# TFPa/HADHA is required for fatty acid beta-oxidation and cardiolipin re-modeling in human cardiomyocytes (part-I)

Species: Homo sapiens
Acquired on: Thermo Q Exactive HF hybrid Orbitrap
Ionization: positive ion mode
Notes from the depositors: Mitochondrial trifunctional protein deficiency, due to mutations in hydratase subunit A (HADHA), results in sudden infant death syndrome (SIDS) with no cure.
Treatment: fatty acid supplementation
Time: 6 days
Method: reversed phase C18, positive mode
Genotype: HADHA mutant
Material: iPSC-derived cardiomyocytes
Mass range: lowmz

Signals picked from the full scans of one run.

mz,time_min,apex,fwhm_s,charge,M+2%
655.6810,6.39,4.7e5,4,-,-
623.6197,6.39,4.3e5,7,-,-
141.6431,6.39,2.6e5,4,-,-
163.1690,6.39,1.9e5,4,-,-
640.6624,6.39,1.6e5,4,-,-
141.6397,6.40,3.6e5,4,-,-
415.2113,6.40,1.6e5,6,-,-
1130.7529,6.41,3.5e5,4,1,-
282.2803,6.41,2.8e5,6,-,-
1135.7890,6.41,1.7e5,4,-,-
638.6556,6.41,1.7e6,5,1,-
609.6040,6.41,1.6e6,4,-,-
1130.1260,6.41,1.1e6,4,1,39
141.3888,6.41,9.0e5,4,-,-
798.5390,6.41,7.1e5,6,1,-
141.3924,6.41,6.1e5,4,-,-
796.6191,6.41,3.3e5,7,1,-
768.5898,6.41,3.1e5,4,-,-
163.1648,6.41,2.8e5,4,-,-
680.7026,6.41,2.6e5,4,-,-
214.1454,6.41,2.0e5,6,-,-
310.3125,6.41,2.0e5,4,-,-
624.6166,6.41,1.6e5,4,-,-
1152.1083,6.42,8.5e5,3,1,41
624.6420,6.42,7.7e5,4,1,-
641.5113,6.42,6.9e5,5,1,-
603.5221,6.42,3.5e5,5,1,-
681.7058,6.42,1.9e5,4,-,-
132.1383,6.44,6.1e5,38,-,-
226.9514,6.45,1.7e5,4,-,-
537.3945,6.45,1.7e5,3,-,-
317.1149,6.46,3.4e5,8,-,-
350.2543,6.46,3.4e5,40,-,-
216.9227,6.46,2.1e5,4,-,-
726.5411,6.46,8.4e5,4,1,-
748.5227,6.46,4.3e5,3,1,-
211.1935,6.46,2.7e5,5,-,-
413.2661,6.47,1.9e6,6,1,-
667.5277,6.47,3.9e5,4,1,-
338.2326,6.47,3.8e5,26,-,-
464.3735,6.47,3.2e5,5,1,-
493.4081,6.47,2.5e5,5,-,-
663.5748,6.47,2.4e5,4,-,-
437.3454,6.47,2.2e5,5,-,-
435.3217,6.47,2.2e5,5,1,-
491.4433,6.48,2.2e5,3,-,-
214.1017,6.49,6.6e5,4,-,-
774.5385,6.49,5.2e5,4,1,-
225.2093,6.49,2.9e5,4,-,-
783.6089,6.49,2.4e5,4,-,-
279.1452,6.49,2.4e5,7,-,-
151.0275,6.49,1.8e5,4,-,-
214.0801,6.49,1.0e6,4,-,-
325.2204,6.49,6.0e5,18,-,-
662.5720,6.49,4.0e5,5,-,-
214.1053,6.49,2.9e5,6,-,-
130.1647,6.49,2.0e5,7,-,-
994.7169,6.50,3.7e5,3,1,-
214.0740,6.51,3.7e5,11,-,-
170.0964,6.51,2.8e5,28,-,-
447.3470,6.51,2.4e5,8,-,-
149.0163,6.51,1.5e5,6,-,-
732.5817,6.52,1.6e6,5,-,-
752.5565,6.52,1.6e6,7,1,-
800.6527,6.52,1.4e6,4,1,12
825.6566,6.52,3.1e5,4,-,-
568.5660,6.52,2.2e5,4,-,-
892.6785,6.52,1.7e5,1,-,-
838.6753,6.53,4.5e5,6,-,-
828.6923,6.54,1.8e5,3,1,-
786.0692,6.54,1.7e5,4,-,-
756.5899,6.54,1.6e6,10,-,-
203.4236,6.54,1.4e6,4,-,-
203.6681,6.54,1.1e6,5,-,-
184.0734,6.54,1.1e6,5,-,-
203.6742,6.54,7.2e5,4,-,-
124.9998,6.54,4.2e5,2,-,-
866.6626,6.54,3.4e5,3,-,-
806.6062,6.55,4.1e5,4,1,-
769.5933,6.55,2.7e5,3,-,-
135.0838,6.56,5.2e5,25,-,-
733.5874,6.56,2.6e5,7,-,-
800.6072,6.57,1.3e6,4,1,-
760.5847,6.57,1.2e6,7,1,-
820.5827,6.57,1.1e6,6,1,11
196.9135,6.57,9.1e5,4,-,-
706.5747,6.57,8.6e5,4,1,-
823.1598,6.57,8.1e5,4,-,-
780.5890,6.57,7.7e5,4,1,-
757.5934,6.57,7.2e5,11,-,-
768.5904,6.57,6.1e5,4,-,-
196.9194,6.57,5.7e5,4,-,-
851.6374,6.57,5.6e5,6,1,20
823.6606,6.57,3.9e5,3,-,-
304.2124,6.57,3.8e5,7,-,-
197.1645,6.57,3.8e5,4,-,-
825.6217,6.57,3.4e5,3,-,-
750.5582,6.57,2.7e5,2,-,-
903.6537,6.57,2.5e5,4,-,-
798.6342,6.57,2.4e5,3,-,-
203.9247,6.57,2.4e5,4,-,-
824.6140,6.57,2.2e5,3,-,-
850.6712,6.57,2.1e5,7,-,-
208.9132,6.57,1.7e5,6,-,-
789.6281,6.57,1.6e5,4,-,-
836.1679,6.58,6.6e5,6,-,-
274.2740,6.58,1.9e5,2,-,-
214.1011,6.60,6.8e5,4,-,-
822.6589,6.60,5.9e5,4,-,-
865.1454,6.60,1.6e5,4,-,-
839.7006,6.60,4.8e5,4,1,-
812.6143,6.60,4.0e5,3,-,-
893.6248,6.60,3.9e5,3,1,45
792.6386,6.60,3.8e5,3,-,-
810.1525,6.60,3.2e5,3,-,-
1146.3250,6.60,1.6e5,2,-,-
838.6294,6.61,8.1e5,3,1,-
636.5562,6.61,7.1e5,5,1,-
867.6096,6.61,3.1e5,2,1,54
827.6711,6.61,1.8e5,4,-,-
877.6388,6.61,1.7e5,3,-,-
154.0444,6.61,1.6e5,2,-,-
214.1467,6.62,1.7e5,4,-,-
217.9678,6.62,1.6e5,3,-,-
371.2406,6.62,2.2e5,4,-,-
641.5116,6.63,6.9e5,4,1,-
130.1613,6.63,4.4e5,7,-,-
826.6664,6.63,4.1e5,5,-,-
778.5722,6.63,3.9e5,6,1,-
644.5613,6.63,3.5e5,5,1,-
758.5991,6.63,1.9e5,5,-,-
666.6876,6.64,8.5e5,4,1,7
601.5642,6.64,4.1e5,4,1,-
649.5170,6.64,3.9e5,4,1,-
688.5879,6.65,2.7e5,5,-,-
605.5701,6.65,2.1e5,4,-,-
537.3949,6.65,1.9e5,2,-,-
553.4593,6.65,1.7e6,5,1,-
618.5821,6.65,1.0e6,5,1,7
824.6533,6.65,8.7e5,5,1,-
662.5722,6.65,8.0e5,7,1,-
531.4772,6.65,6.7e5,4,1,-
575.5152,6.65,4.5e5,5,-,-
492.4403,6.65,4.1e5,3,1,-
137.1233,6.65,3.4e5,4,-,-
590.5509,6.65,3.3e5,4,1,-
680.7030,6.65,3.2e5,3,1,-
693.5431,6.65,2.6e5,4,-,-
800.5543,6.65,2.5e5,4,-,-
137.1266,6.65,2.0e5,4,-,-
146.0635,6.65,1.9e5,4,-,-
190.0499,6.65,1.8e5,4,-,-
624.6410,6.65,1.6e5,3,-,-
632.5978,6.66,9.9e5,5,1,-
569.4334,6.66,7.5e5,5,1,9
668.5310,6.66,3.3e5,6,-,-
435.3218,6.66,2.5e5,10,-,-
682.6346,6.66,2.2e5,4,-,-
149.0598,6.66,1.9e5,5,-,-
842.6639,6.67,8.6e5,6,1,-
419.3519,6.67,8.5e5,4,1,-
604.5666,6.67,4.0e5,5,-,-
704.6165,6.68,2.1e5,4,-,-
214.0328,6.68,1.8e5,5,-,-
846.6251,6.68,2.2e5,6,1,-
196.1592,6.69,1.7e5,10,-,-
125.1074,6.70,4.0e5,43,-,-
198.1768,6.70,2.2e5,6,-,-
656.6190,6.70,3.4e5,4,-,-
579.2931,6.70,2.9e5,5,1,-
437.3458,6.70,2.6e5,15,-,-
670.6344,6.70,2.5e5,3,1,-
269.2264,6.70,2.3e5,3,-,-
303.1470,6.70,2.0e5,5,-,-
691.4182,6.70,1.9e5,2,-,-
158.1539,6.70,1.8e5,7,-,-
764.5735,6.70,1.7e5,2,1,-
751.5620,6.71,1.6e5,7,-,-
551.5029,6.73,2.7e5,3,-,-
1160.0006,6.73,1.9e5,3,1,50
130.1534,6.73,1.7e5,6,-,-
625.5166,6.73,1.6e5,4,-,-
186.0536,6.73,1.6e5,3,-,-
607.4703,6.73,3.1e5,3,-,-
651.5327,6.73,2.9e5,3,1,-
649.4542,6.73,1.8e5,3,-,-
826.5692,6.73,1.8e5,3,-,-
666.6876,6.74,1.9e6,5,1,-
601.5645,6.74,9.4e5,4,1,11
680.7030,6.74,6.5e5,5,-,-
581.5892,6.74,5.4e5,4,-,-
624.6418,6.74,3.3e5,5,1,-
1186.0160,6.74,1.9e5,3,1,-
214.1018,6.76,9.5e5,14,-,-
180.1595,6.76,4.7e5,285,-,-
826.6686,6.77,6.4e5,4,1,-
135.0838,6.77,5.1e5,8,-,-
681.7069,6.77,3.4e5,4,-,-
464.3734,6.77,3.0e5,24,-,-
758.2214,6.77,2.0e5,3,-,-
668.6939,6.77,1.9e5,5,-,-
761.5890,6.77,1.8e5,3,-,-
640.5885,6.78,1.6e6,4,1,-
815.7001,6.78,1.4e6,4,1,-
690.6052,6.78,1.4e6,3,1,-
577.5189,6.78,1.3e6,4,1,13
696.6503,6.78,1.1e6,3,1,-
313.2737,6.78,1.1e6,4,1,-
436.3419,6.78,9.9e5,25,-,-
633.4857,6.78,9.1e5,4,1,13
682.6349,6.78,8.9e5,4,1,19
683.5016,6.78,8.6e5,3,1,32
746.6661,6.78,8.1e5,4,1,-
339.2895,6.78,7.8e5,7,1,-
732.6504,6.78,6.9e5,3,-,-
675.4703,6.78,6.8e5,3,1,30
129.1023,6.78,6.3e5,59,-,-
689.5865,6.78,6.0e5,4,-,-
341.3052,6.78,5.3e5,3,-,-
645.5454,6.78,4.2e5,4,1,-
668.6181,6.78,4.0e5,3,1,-
789.6841,6.78,4.0e5,5,-,-
654.6040,6.78,3.2e5,2,-,-
532.4395,6.78,3.1e5,22,-,-
595.5295,6.78,2.9e5,4,-,-
718.6352,6.78,2.9e5,3,-,-
596.5327,6.78,2.9e5,2,-,-
868.6791,6.78,2.5e5,4,1,-
725.4861,6.78,2.4e5,3,-,-
837.6818,6.78,2.3e5,3,1,-
895.6616,6.78,2.2e5,3,1,-
704.6184,6.78,2.0e5,3,1,-
338.3416,6.78,2.0e5,3,-,-
760.2198,6.78,2.0e5,3,-,-
1007.7877,6.78,1.8e5,3,-,-
652.6716,6.78,1.8e5,5,-,-
274.2742,6.78,1.7e5,3,-,-
450.3581,6.78,1.7e5,2,-,-
808.6210,6.78,1.6e5,3,-,-
788.6153,6.78,1.6e5,3,-,-
759.2223,6.78,1.6e5,2,-,-
196.1588,6.79,1.6e5,2,-,-
774.6010,6.80,9.5e5,5,1,13
552.5718,6.80,5.1e5,4,-,-
693.5431,6.80,5.1e5,4,-,-
796.5828,6.80,3.2e5,5,1,-
733.6536,6.80,3.1e5,4,-,-
680.4812,6.80,1.7e5,4,-,-
688.5875,6.81,5.2e5,4,-,-
419.3156,6.81,1.7e5,6,-,-
197.1676,6.81,1.6e5,4,-,-
553.5749,6.82,2.0e5,3,-,-
832.6638,6.83,1.2e6,5,1,21
810.6823,6.83,5.8e5,4,1,-
722.6661,6.83,3.3e5,4,1,-
166.0976,6.83,3.3e5,205,-,-
694.5460,6.83,2.3e5,6,1,-
709.6536,6.83,1.6e5,5,-,-
596.5894,6.84,2.1e5,4,-,-
214.0687,6.84,3.6e5,2,-,-
214.1456,6.84,1.8e5,5,-,-
130.1533,6.84,1.7e5,4,-,-
666.6055,6.85,4.2e5,4,1,-
214.1054,6.85,4.0e5,9,-,-
603.5352,6.85,3.4e5,4,1,-
708.6506,6.85,3.1e5,5,-,-
214.9535,6.85,2.2e5,3,-,-
213.2316,6.85,2.2e5,5,-,-
616.5640,6.86,1.4e6,5,1,8
806.6479,6.86,1.1e6,4,1,14
576.5716,6.86,7.5e5,4,1,-
620.5978,6.86,5.2e5,4,1,-
784.6641,6.86,4.6e5,4,1,-
681.6870,6.86,3.9e5,4,1,-
659.5018,6.86,3.7e5,4,-,-
196.1592,6.86,1.9e5,4,-,-
152.0474,6.87,2.9e5,160,-,-
827.7002,6.87,2.2e5,4,1,-
304.2091,6.87,1.7e5,3,-,-
371.2405,6.87,2.9e5,17,-,-
884.5288,6.87,2.7e5,4,1,38
800.6164,6.87,2.6e5,5,1,-
826.5701,6.88,8.8e5,5,1,14
493.4083,6.88,3.1e5,30,-,-
823.6670,6.88,2.0e5,3,1,-
666.6938,6.88,1.6e5,4,-,-
214.1087,6.89,2.7e5,8,-,-
665.6923,6.89,2.2e5,3,-,-
801.6861,6.90,9.3e5,5,1,19
578.5874,6.90,9.1e5,4,1,12
325.2205,6.90,5.5e5,30,-,-
800.6530,6.90,2.2e5,4,-,-
149.0307,6.90,1.7e5,3,-,-
600.5690,6.90,2.2e5,3,-,-
214.1018,6.91,9.8e5,16,-,-
142.0040,6.91,2.6e5,13,-,-
214.0315,6.92,1.8e5,15,-,-
210.0584,6.93,2.3e5,24,-,-
646.6136,6.93,1.7e6,4,1,11
668.5954,6.93,1.5e6,4,1,14
628.6029,6.93,5.0e5,4,1,-
733.7174,6.93,2.0e5,4,1,-
151.0275,6.93,1.8e5,8,-,-
353.2518,6.94,2.0e5,20,-,-
642.5794,6.95,4.5e5,5,1,-
130.1616,6.95,3.6e5,3,-,-
279.1770,6.95,2.8e5,55,-,-
785.6249,6.95,2.4e5,4,-,-
196.1803,6.98,1.7e5,6,-,-
217.9666,6.98,1.6e5,4,-,-
691.4181,6.98,2.0e5,6,-,-
130.1533,6.98,1.9e5,3,-,-
210.3126,6.98,1.9e5,10,-,-
217.9690,6.98,1.6e5,10,-,-
149.0204,6.99,4.1e5,3,-,-
278.8936,6.99,1.7e5,6,-,-
531.4883,7.02,1.7e5,3,2,-
227.2064,7.02,1.7e5,8,-,-
130.1615,7.03,3.7e5,1,-,-
435.3219,7.03,2.6e5,18,-,-
802.6675,7.03,2.3e5,5,1,-
342.1680,7.03,1.6e5,4,-,-
580.2963,7.03,1.8e5,2,-,-
206.8940,7.03,1.7e5,8,-,-
256.8207,7.04,2.1e5,8,-,-
164.9206,7.05,2.1e5,14,-,-
196.1592,7.05,1.7e5,11,-,-
130.1535,7.05,1.7e5,6,-,-
214.1121,7.05,1.5e5,4,-,-
218.9199,7.06,1.6e5,11,-,-
214.9520,7.07,1.9e5,7,-,-
213.2298,7.07,1.9e5,9,-,-
196.8652,7.08,1.6e5,5,-,-
637.6358,7.09,1.5e6,5,-,-
666.6875,7.09,1.3e6,5,1,-
669.5432,7.09,1.3e6,6,1,10
664.5879,7.09,1.1e6,5,1,20
148.3966,7.09,8.4e5,5,-,-
652.6740,7.09,7.4e5,4,1,-
1186.1892,7.09,7.3e5,4,1,41
148.4004,7.09,5.2e5,5,-,-
631.5543,7.09,4.1e5,5,1,-
148.6475,7.09,3.4e5,4,-,-
310.3129,7.09,3.1e5,4,-,-
651.6509,7.09,3.0e5,5,1,-
121.0285,7.09,2.9e5,31,-,-
708.7343,7.09,2.5e5,2,1,-
170.1727,7.09,2.1e5,4,-,-
148.6512,7.09,1.8e5,5,-,-
190.0500,7.09,1.8e5,2,-,-
522.4433,7.09,1.7e5,4,-,-
758.6061,7.12,1.2e6,5,-,-
124.0871,7.12,4.2e5,55,-,-
688.6219,7.12,3.8e5,4,-,-
802.5703,7.12,2.8e5,5,-,-
780.5880,7.14,4.9e5,5,1,-
130.1615,7.14,4.4e5,6,-,-
759.6093,7.15,5.9e5,5,-,-
666.6396,7.15,4.7e5,4,1,-
690.6031,7.15,3.9e5,5,1,-
691.4182,7.15,2.5e5,4,-,-
695.5594,7.16,5.0e5,4,1,-
130.1533,7.16,1.8e5,5,-,-
519.4750,7.18,2.5e5,5,1,-
142.0040,7.18,2.1e5,7,-,-
130.1538,7.18,2.0e5,3,-,-
548.4588,7.18,1.7e5,2,-,-
279.1451,7.20,2.6e5,27,-,-
269.2264,7.21,1.8e6,4,1,-
841.7164,7.21,6.8e5,5,1,-
863.6977,7.21,1.6e5,4,1,-
895.6405,7.21,5.0e5,5,-,-
844.6784,7.21,2.5e5,4,1,-
905.6695,7.21,2.0e5,3,1,-
217.9693,7.22,1.6e5,7,-,-
866.6608,7.23,1.6e5,4,2,-
838.1843,7.24,3.6e5,3,-,-
896.6434,7.24,3.6e5,5,1,-
371.2404,7.24,2.3e5,16,-,-
437.3457,7.24,2.3e5,10,-,-
867.6622,7.24,1.9e5,3,2,-
129.1023,7.25,7.1e5,81,-,-
690.6037,7.25,3.5e5,4,-,-
695.5594,7.25,3.2e5,4,1,-
784.6212,7.25,3.1e5,5,1,-
691.6046,7.25,2.7e5,4,-,-
198.1766,7.25,2.4e5,3,-,-
692.6200,7.26,3.1e5,4,1,-
870.6943,7.26,1.9e5,4,1,-
301.1946,7.26,1.8e5,18,-,-
685.5168,7.27,3.5e5,4,-,-
734.6658,7.27,2.5e5,4,1,-
748.6809,7.27,2.3e5,4,1,-
341.3054,7.28,2.1e5,4,-,-
214.0672,7.28,1.6e5,11,-,-
214.1088,7.29,2.3e5,25,-,-
686.5203,7.29,1.8e5,4,-,-
196.1592,7.29,1.6e5,5,-,-
196.1796,7.30,1.7e5,4,-,-
214.1122,7.30,1.6e5,13,-,-
